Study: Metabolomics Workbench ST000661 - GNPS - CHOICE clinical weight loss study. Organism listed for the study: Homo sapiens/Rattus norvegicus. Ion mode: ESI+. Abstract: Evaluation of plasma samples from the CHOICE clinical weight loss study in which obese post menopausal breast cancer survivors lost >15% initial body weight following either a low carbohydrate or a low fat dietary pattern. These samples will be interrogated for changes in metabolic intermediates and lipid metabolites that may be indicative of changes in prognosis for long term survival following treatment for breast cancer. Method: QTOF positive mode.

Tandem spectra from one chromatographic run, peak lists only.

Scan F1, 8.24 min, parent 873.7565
M/Z|I
184.0724|0.24
814.5759|0.02
815.6979|1.00
873.7479|0.14

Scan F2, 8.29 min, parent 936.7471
M/Z|I
184.0729|0.13
792.6230|0.03
851.6957|0.10
878.6968|1.00

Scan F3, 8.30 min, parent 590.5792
M/Z|I
224.2335|0.02
236.2381|0.43
250.2572|0.09
254.2473|0.05
354.3795|0.02
572.5748|0.11
573.4029|0.03
590.5847|1.00

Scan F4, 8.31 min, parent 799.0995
M/Z|I
217.0172|0.50
393.0360|0.06
411.0456|1.00
587.0529|0.31
605.0767|0.45
780.9614|0.05
781.0842|0.11
799.1016|0.13

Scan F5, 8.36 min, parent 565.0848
M/Z|I
116.9684|0.04
195.0362|0.36
268.9504|0.04
310.9934|0.06
329.0065|0.15
353.0482|0.03
371.0533|1.00
565.0850|0.11

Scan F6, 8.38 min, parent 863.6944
M/Z|I
585.2390|0.01
597.2404|0.01
611.4088|0.01
657.3778|0.01
669.5773|0.01
680.6331|0.09
804.6198|0.17
860.9216|0.01
860.9400|0.01
863.6918|1.00

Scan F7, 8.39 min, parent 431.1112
M/Z|I
116.9694|0.20
134.9789|0.05
195.0360|0.66
237.0826|1.00
371.0097|0.02
431.1166|0.09

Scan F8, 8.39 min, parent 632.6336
M/Z|I
252.2702|0.08
264.2688|0.39
265.2690|0.04
282.2771|0.07
368.3969|0.03
614.5884|0.01
614.6199|0.16
632.6298|1.00

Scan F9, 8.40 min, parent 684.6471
M/Z|I
238.2782|0.01
262.2493|0.03
280.2643|0.03
281.2433|0.02
282.2816|0.01
368.3887|0.05
422.3925|0.04
648.6248|0.21
666.6360|0.37
682.4739|0.07
684.6464|1.00

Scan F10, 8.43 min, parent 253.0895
M/Z|I
59.0644|0.39
88.9392|0.03
114.9527|0.03
116.9686|0.81
134.9777|0.07
152.9900|0.02
195.0355|1.00
253.0904|0.10

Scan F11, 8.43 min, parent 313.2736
M/Z|I
65.0399|0.05
91.0573|0.37
149.0243|1.00
205.0856|0.25
205.1020|0.14

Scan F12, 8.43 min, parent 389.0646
M/Z|I
116.9686|0.35
134.9787|0.04
152.9905|0.02
195.0365|1.00
329.0102|0.02
371.0555|0.17
389.0630|0.05

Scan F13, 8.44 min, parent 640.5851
M/Z|I
264.2670|0.05
339.2885|0.43
341.3035|0.44
605.5461|1.00
623.5605|0.06
640.5844|0.29

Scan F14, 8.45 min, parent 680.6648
M/Z|I
59.0638|0.19
264.2710|0.01
282.2910|0.01
381.2978|0.02
383.1801|0.01
383.3237|0.01
409.3258|0.02
435.3434|0.02
547.4657|0.01
603.5406|0.01
604.5965|0.05
604.6296|0.01
622.6129|0.01
663.4506|0.04
670.6116|0.08
678.5034|0.01
680.6636|1.00

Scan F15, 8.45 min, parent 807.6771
M/Z|I
59.0647|0.05
184.0725|0.16
185.0784|0.02
507.4018|0.04
508.4054|0.03
533.4159|0.03
613.4436|0.03
624.4960|0.10
645.5897|0.02
671.6058|0.02
725.5351|0.03
744.4515|0.05
747.4604|0.02
747.5847|0.04
748.4808|0.06
748.4982|0.06
748.5560|0.02
748.5831|0.02
748.6178|0.02
807.6772|1.00

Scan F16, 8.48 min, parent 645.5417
M/Z|I
643.5532|0.04
645.5444|1.00

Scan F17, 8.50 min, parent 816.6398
M/Z|I
116.9685|0.08
184.0733|0.51
185.0764|0.07
195.0360|1.00
604.6014|0.06
622.6125|0.02
758.5749|0.05
798.5582|0.02

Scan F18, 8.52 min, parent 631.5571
M/Z|I
97.1018|0.06
195.0376|0.07
250.2564|0.05
252.2682|0.13
253.2982|0.05
262.2588|0.64
263.2584|0.32
263.2852|0.08
264.2694|1.00
265.2728|0.53
265.7067|0.10
280.2635|0.10
282.2735|0.04
282.2924|0.16
283.2820|0.18
601.6180|0.21
613.6064|0.51
613.6379|0.08

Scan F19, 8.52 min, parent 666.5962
M/Z|I
184.0739|0.11
339.2905|0.51
367.3158|0.32
367.3344|0.10
630.6227|0.08
631.5640|1.00
631.5906|0.30
648.6205|0.20
648.6531|0.17
649.5674|0.06
666.5984|0.57

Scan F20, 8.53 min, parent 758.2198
M/Z|I
147.0659|0.02
207.0320|0.02
221.0842|0.03
225.0403|0.01
267.0001|0.01
281.0507|0.17
295.1035|0.01
299.0600|0.01
326.9652|0.01
341.0178|0.08
355.0711|0.05
359.0284|0.01
415.0352|0.06
429.0886|0.10
474.9998|0.01
489.0583|0.01
503.1051|0.13
755.8240|0.01
758.2203|1.00

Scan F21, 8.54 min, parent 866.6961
M/Z|I
184.0735|0.12
217.0168|0.05
218.0223|0.01
671.6219|0.16
672.5854|0.01
672.6157|0.31
683.6541|0.02
781.5583|0.02
781.6025|0.02
797.6206|0.05
807.6329|0.03
807.6630|0.01
866.6985|1.00

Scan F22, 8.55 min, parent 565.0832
M/Z|I
116.9693|0.04
195.0359|0.28
268.9525|0.05
310.9966|0.04
329.0070|0.15
353.0441|0.04
371.0540|1.00
565.0846|0.07

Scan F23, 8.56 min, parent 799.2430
M/Z|I
217.0184|0.56
393.0349|0.05
411.0473|1.00
587.0536|0.18
605.0740|0.33
781.0761|0.04
799.2485|0.05

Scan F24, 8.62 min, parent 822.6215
M/Z|I
184.0759|0.05
195.0387|0.01
217.0195|0.07
361.2750|0.01
523.4028|0.01
549.4052|0.02
549.4246|0.01
575.5158|0.01
603.5388|0.02
627.9947|0.02
628.5988|0.34
762.5609|0.01
763.6384|0.03
804.5898|0.03
804.6544|0.02
822.6319|1.00

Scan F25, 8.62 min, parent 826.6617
M/Z|I
114.9485|0.01
116.9695|0.01
134.9785|0.01
184.0723|0.03
195.0355|0.14
556.1904|0.01
597.4948|0.03
621.6254|0.02
623.4952|0.05
623.5206|0.02
631.6331|0.04
632.5844|0.02
632.6219|0.05
632.6472|0.01
766.6213|0.02
767.5886|0.15
808.6869|0.01
826.6597|1.00

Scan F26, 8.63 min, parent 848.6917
M/Z|I
59.0622|0.01
184.0723|0.05
217.0198|0.01
654.6246|0.27
723.3432|0.01
788.5908|0.02
789.6183|0.01
830.6785|0.01
848.6884|1.00

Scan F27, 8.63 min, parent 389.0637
M/Z|I
116.9689|0.40
134.9799|0.05
152.9893|0.03
195.0365|1.00
371.0551|0.19
389.0670|0.07

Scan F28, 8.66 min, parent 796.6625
M/Z|I
184.0745|0.25
491.3760|0.04
497.3810|0.28
512.4122|0.03
512.4263|0.03
523.3970|0.46
530.4291|0.24
540.4503|0.06
558.4489|0.02
558.4679|0.15
577.5143|0.21
577.5455|0.02
655.5732|0.04
658.5977|0.02
670.5963|0.02
711.5757|0.02
736.5880|0.05
736.6166|0.12
737.5732|0.11
745.5154|0.13
747.6223|0.10
796.6711|1.00

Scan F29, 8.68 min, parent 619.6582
M/Z|I
250.2529|0.18
251.2563|0.12
252.2693|0.09
253.2711|0.06
264.2693|1.00
265.2723|0.79
268.2634|0.03
282.2797|0.16
283.2826|0.12
354.3735|0.02
355.3792|0.02
589.6080|0.10
601.6116|0.43
617.6579|0.04

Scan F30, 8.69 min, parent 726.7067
M/Z|I
59.0619|0.06
59.0732|0.04
121.1024|0.06
308.2952|0.23
310.3000|0.19
357.2110|0.33
369.3673|0.36
370.3474|0.15
576.4081|0.25
726.7116|1.00

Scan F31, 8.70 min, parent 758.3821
M/Z|I
184.0737|0.08
281.0522|0.05
341.0186|0.02
415.0450|0.02
503.0999|0.01
758.3795|1.00

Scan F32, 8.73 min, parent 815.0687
M/Z|I
184.0723|0.04
324.9087|0.08
340.9030|0.04
366.9455|0.02
427.0128|0.67
445.0155|0.13
500.9164|0.05
603.0278|0.86
620.9948|0.04
621.0405|1.00
797.0576|0.78
815.0670|0.45

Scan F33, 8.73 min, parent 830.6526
M/Z|I
116.9678|0.13
184.0724|0.41
195.0366|1.00
427.0330|0.04
573.4745|0.03
618.6226|0.03
647.5005|0.03
686.4457|0.09
723.3302|0.04
770.5724|0.02
770.6018|0.04

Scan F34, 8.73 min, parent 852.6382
M/Z|I
184.0696|0.06
217.0168|0.14
572.4734|0.03
623.5090|0.02
656.5092|0.04
656.7492|0.03
658.6115|1.00
659.3654|0.03
817.6523|0.04
849.9856|0.03
852.6390|0.41

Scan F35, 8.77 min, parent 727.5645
M/Z|I
359.2177|0.14
645.4114|0.02
727.5600|1.00

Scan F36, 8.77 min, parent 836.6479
M/Z|I
146.9846|0.01
184.0727|0.04
185.0760|0.01
217.0165|0.09
361.2726|0.07
361.2839|0.09
391.4044|0.01
476.3876|0.12
608.4411|0.03
642.6157|0.32
642.6630|0.07
695.6304|0.03
777.5367|0.03
800.5896|0.01
818.6310|0.03
836.6511|1.00

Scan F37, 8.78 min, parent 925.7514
M/Z|I
59.0641|0.03
59.0768|0.01
184.0775|0.01
599.5195|0.01
630.4797|0.01
865.5286|0.01
865.5721|0.04
865.6302|0.03
866.5913|0.01
907.7088|0.03
908.7081|0.05
925.7557|1.00

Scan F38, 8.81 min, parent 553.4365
M/Z|I
107.0887|0.07
133.1077|0.12
137.1363|0.04
145.1010|0.06
185.1308|0.07
195.0359|0.05
205.1577|0.05
209.1308|0.10
433.0071|0.14
535.4236|0.08
553.4354|1.00

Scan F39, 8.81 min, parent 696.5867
M/Z|I
59.0618|0.09
135.1169|0.10
243.2148|0.13
253.2532|0.07
264.2760|0.13
369.3518|0.69
369.3808|0.25
579.5320|0.25
581.5455|1.00
581.5831|0.15
696.5844|0.57

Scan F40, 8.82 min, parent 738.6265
M/Z|I
544.5377|0.29
703.5749|1.00

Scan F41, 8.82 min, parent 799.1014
M/Z|I
217.0179|0.47
393.0311|0.03
393.0453|0.03
411.0451|1.00
587.0549|0.18
605.0723|0.37
781.0728|0.08

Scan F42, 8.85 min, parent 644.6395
M/Z|I
262.2522|0.17
266.2908|0.02
276.2745|0.04
609.5673|0.02
609.5906|0.03
626.6238|0.08
626.6697|0.07
644.6404|1.00

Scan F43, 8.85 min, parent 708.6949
M/Z|I
59.0646|0.13
264.2702|0.01
409.3323|0.03
411.3484|0.04
435.3472|0.05
437.3572|0.01
437.3731|0.02
463.3820|0.06
493.4218|0.01
547.4683|0.02
575.5020|0.06
603.5231|0.01
632.6271|0.03
632.6505|0.02
650.6545|0.01
650.6727|0.01
672.6226|0.09
706.4182|0.02
706.4326|0.01
708.6960|1.00

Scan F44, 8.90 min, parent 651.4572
M/Z|I
252.2691|0.03
264.2686|0.32
265.2720|0.14
282.2788|0.05
603.6193|0.02
614.6177|0.05
615.6254|0.08
632.6321|0.43
633.6348|1.00

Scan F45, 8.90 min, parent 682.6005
M/Z|I
123.1177|0.03
149.1330|0.02
163.1540|0.04
243.2313|0.02
264.2728|0.09
282.2828|0.07
283.2470|0.05
367.3340|0.11
381.2993|0.02
383.3181|0.13
385.3452|0.48
409.3277|0.41
523.4689|0.62
523.4958|0.04
553.3282|0.02
577.5170|0.26
664.4615|0.03
664.6694|0.12
682.6071|1.00

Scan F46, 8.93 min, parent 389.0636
M/Z|I
116.9689|0.41
134.9785|0.05
152.9894|0.03
195.0362|1.00
371.0552|0.17
389.0630|0.05

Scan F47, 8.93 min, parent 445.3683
M/Z|I
73.0528|0.08
116.9692|0.07
139.0764|0.08
139.0867|0.03
147.0712|0.02
165.0927|0.06
179.1768|0.03
191.1080|0.03
193.0895|0.01
195.0399|0.14
231.1414|0.08
231.1564|0.02
289.3332|0.02
307.2991|0.13
307.3163|0.03
324.9862|0.04
341.0133|0.09
399.3572|0.02
417.3832|0.02
427.3566|0.08
429.1013|0.17
445.3650|1.00

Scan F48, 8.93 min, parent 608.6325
M/Z|I
268.2997|0.27
286.3103|0.05
340.3548|0.09
588.7460|0.01
590.6200|0.30
591.3541|0.01
606.7255|0.01
608.6320|1.00

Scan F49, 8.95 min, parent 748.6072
M/Z|I
184.0731|0.03
369.3532|0.02
385.2775|0.03
432.3479|0.21
432.3725|0.04
432.3896|0.02
432.4096|0.03
492.3667|0.10
688.5973|0.06
688.6602|0.02
748.6091|1.00

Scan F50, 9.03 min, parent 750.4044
M/Z|I
653.3195|0.03
709.3809|1.00

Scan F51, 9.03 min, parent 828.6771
M/Z|I
116.9679|0.03
184.0755|0.05
195.0356|0.57
500.4800|0.01
517.4211|0.02
519.4401|0.01
599.5117|0.06
645.4788|0.03
768.6332|0.03
769.4650|0.04
810.7173|0.02
811.6333|0.03
828.6861|1.00

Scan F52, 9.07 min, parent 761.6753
M/Z|I
179.0013|0.13
184.0735|1.00
185.0766|0.22
461.3606|0.22
462.3675|0.16
463.3793|0.58
464.3779|0.51
464.3945|0.26
465.3942|0.27
466.3977|0.27
490.3918|0.27
573.4863|0.28
574.4911|0.45
599.5081|0.11
600.5036|0.54
602.5184|0.23
701.5765|0.13
726.6025|0.11
743.6263|0.32
744.6227|0.49
744.6698|0.11
759.2510|0.21

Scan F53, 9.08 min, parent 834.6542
M/Z|I
86.0988|0.04
124.9996|0.04
184.0730|1.00
535.4244|0.13
561.4501|0.09
561.4936|0.04
575.4982|0.06
577.5195|0.09
589.4751|0.05
621.4978|0.04
623.5004|0.14
649.5034|0.08
651.5236|0.15
651.5793|0.04
678.4700|0.12
734.5024|0.12
746.5191|0.03
774.4423|0.04
775.5160|0.16
799.5702|0.10
800.5870|0.07
816.5849|0.17

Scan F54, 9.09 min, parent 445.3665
M/Z|I
57.0745|0.03
69.0720|0.11
71.1056|0.05
93.0677|0.03
97.1025|0.04
137.0812|0.02
139.0755|0.07
149.1312|0.07
161.0948|0.09
165.0868|0.04
175.0787|0.09
195.0321|0.04
251.1221|0.13
306.0584|0.05
307.2985|0.15
333.2354|0.08
341.0164|0.59
403.3572|0.08
417.3815|0.23
428.3876|0.11
429.0886|0.34
445.3720|1.00

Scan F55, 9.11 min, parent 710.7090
M/Z|I
59.0634|0.18
59.0739|0.02
121.1018|0.03
352.4002|0.23
437.3652|0.13
439.3753|0.38
465.3989|0.62
467.3983|0.07
493.4204|1.00
521.4556|0.83
710.7080|0.40

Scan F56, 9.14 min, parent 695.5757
M/Z|I
95.0858|0.02
135.1191|0.02
309.2386|0.05
327.2481|0.07
369.3514|0.28
407.2912|0.02
578.7274|0.05
580.5387|0.99
695.5768|1.00

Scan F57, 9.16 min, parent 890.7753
M/Z|I
573.4845|0.12
575.5028|0.40
577.5123|0.04
590.4804|0.02
591.4936|0.04
596.4774|0.03
598.4774|0.02
598.4961|0.02
599.5021|0.34
601.5161|0.07
603.5246|0.02
617.5104|0.03
696.5947|0.03
837.7263|0.04
855.7401|1.00
872.7391|0.03
873.7507|0.09

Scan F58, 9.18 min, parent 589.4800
M/Z|I
109.1047|0.01
195.0379|0.01
201.0457|0.25
219.0520|0.04
277.2162|0.04
395.0725|0.49
395.1064|0.03
589.4803|1.00

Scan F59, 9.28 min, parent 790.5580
M/Z|I
184.0735|0.35
575.4788|0.02
605.5671|0.03
605.5958|0.01
702.4611|0.06
721.4734|0.03
731.4974|0.02
741.6024|0.02
754.5364|0.07
756.5524|0.45
756.5980|0.03
770.1039|0.05
772.5447|0.58
790.5562|1.00

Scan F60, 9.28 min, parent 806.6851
M/Z|I
184.0729|0.31
339.3049|0.03
495.4396|0.23
495.4658|0.03
507.4009|0.02
521.4653|0.02
533.4093|0.05
547.4656|0.06
549.4846|0.12
575.4517|0.02
575.5032|0.86
577.5205|0.56
603.5322|0.20
603.5463|0.07
623.4931|0.11
721.4772|0.07
721.4886|0.05
743.4526|0.14
747.4835|0.17
789.6602|0.14
804.1046|0.03
806.6795|1.00

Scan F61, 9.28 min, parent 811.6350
M/Z|I
166.0605|0.05
184.0734|1.00
185.0777|0.11
466.3910|0.23
626.5341|0.10
752.5405|0.07
752.5753|0.15

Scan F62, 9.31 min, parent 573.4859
M/Z|I
67.0588|0.01
95.0892|0.04
109.1032|0.02
116.9698|0.04
121.1025|0.02
131.0837|0.01
195.0359|0.09
313.2692|0.07
339.2894|0.03
513.5074|0.05
573.4864|1.00

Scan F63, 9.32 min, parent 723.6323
M/Z|I
59.0645|0.32
59.0820|0.09
591.3578|0.11
663.4528|1.00
723.6242|0.97
